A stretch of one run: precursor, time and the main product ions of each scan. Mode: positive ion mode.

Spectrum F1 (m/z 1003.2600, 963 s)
1003.246, 100
1000.573, 1
962.994, 2
917.951, 1
897.482, 1
850.816, 1
844.979, 1
793.578, 1
630.742, 1
626.780, 1
589.399, 1
572.170, 1
571.256, 3
487.376, 1
449.112, 1
432.085, 1
375.103, 1
373.115, 1
356.085, 1
355.092, 2
221.066, 1

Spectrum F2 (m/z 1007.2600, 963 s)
1007.245, 100
988.020, 3
960.633, 26
907.532, 2
833.796, 3
820.866, 2
794.918, 5
600.095, 2
544.953, 4
344.210, 3

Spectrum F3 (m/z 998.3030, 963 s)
998.317, 19
965.278, 8
963.265, 11
698.818, 14
519.140, 6
519.127, 7
504.115, 7
503.104, 53
447.114, 6
446.134, 25
446.109, 11
445.119, 41
431.090, 6
430.100, 22
430.085, 12
429.086, 72
415.224, 6
372.111, 17
372.094, 30
371.108, 100
371.090, 13
369.117, 7
357.082, 9
356.065, 7
356.053, 6
355.078, 30
355.062, 18
341.026, 18
299.077, 8
297.087, 7
295.105, 8
282.046, 6
281.047, 6
244.977, 7
222.084, 6
221.084, 6

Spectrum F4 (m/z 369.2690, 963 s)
310.171, 38
291.171, 48
240.135, 100
221.120, 35
184.962, 35
179.068, 37
173.080, 35
123.045, 38

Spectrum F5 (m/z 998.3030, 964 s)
981.246, 6
964.246, 9
953.577, 5
719.337, 13
520.174, 14
520.148, 6
519.148, 21
519.131, 9
505.103, 6
504.128, 5
504.102, 11
503.116, 18
503.096, 9
451.347, 5
446.144, 9
446.113, 19
445.138, 17
445.120, 45
430.083, 14
429.109, 14
429.091, 33
429.072, 5
415.044, 6
372.108, 31
372.096, 16
371.105, 100
371.086, 23
359.244, 9
356.060, 9
355.074, 58
309.068, 6
281.047, 19
270.104, 11
260.020, 6
223.067, 6
107.968, 10

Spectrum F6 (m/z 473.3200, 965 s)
376.214, 83
371.200, 72
369.154, 69
362.188, 83
347.085, 62
305.152, 97
305.092, 90
285.059, 62
269.949, 66
269.041, 100
225.088, 97

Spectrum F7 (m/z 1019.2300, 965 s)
950.787, 67
834.977, 67
788.321, 81
788.158, 70
652.469, 70
591.481, 100
473.326, 74
232.067, 74

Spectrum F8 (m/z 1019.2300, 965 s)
1019.216, 100
1006.008, 4
952.156, 3
883.657, 3
848.815, 6
810.105, 4
741.992, 3
640.711, 3
584.124, 3
503.415, 3

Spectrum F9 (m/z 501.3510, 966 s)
321.241, 59
317.769, 33
295.189, 57
281.151, 37
257.196, 33
232.110, 43
170.977, 46
123.947, 100

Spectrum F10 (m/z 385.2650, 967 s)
344.212, 48
326.263, 60
277.047, 43
251.139, 100
225.123, 43
213.010, 43
209.077, 57
164.927, 100
137.058, 45
124.086, 62
97.030, 79
74.102, 74

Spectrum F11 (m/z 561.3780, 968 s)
520.235, 44
513.377, 68
439.792, 49
418.967, 46
331.189, 100
304.202, 59
293.302, 54
263.166, 59
205.070, 49
198.959, 46
120.989, 49

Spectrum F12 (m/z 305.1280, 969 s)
246.226, 71
91.059, 100

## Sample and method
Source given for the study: cover crops
Preparation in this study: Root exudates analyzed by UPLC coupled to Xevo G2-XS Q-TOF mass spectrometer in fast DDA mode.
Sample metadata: material: root exudate
Title: CoverCrop RootExudates LCMS/MS DDA
Accession: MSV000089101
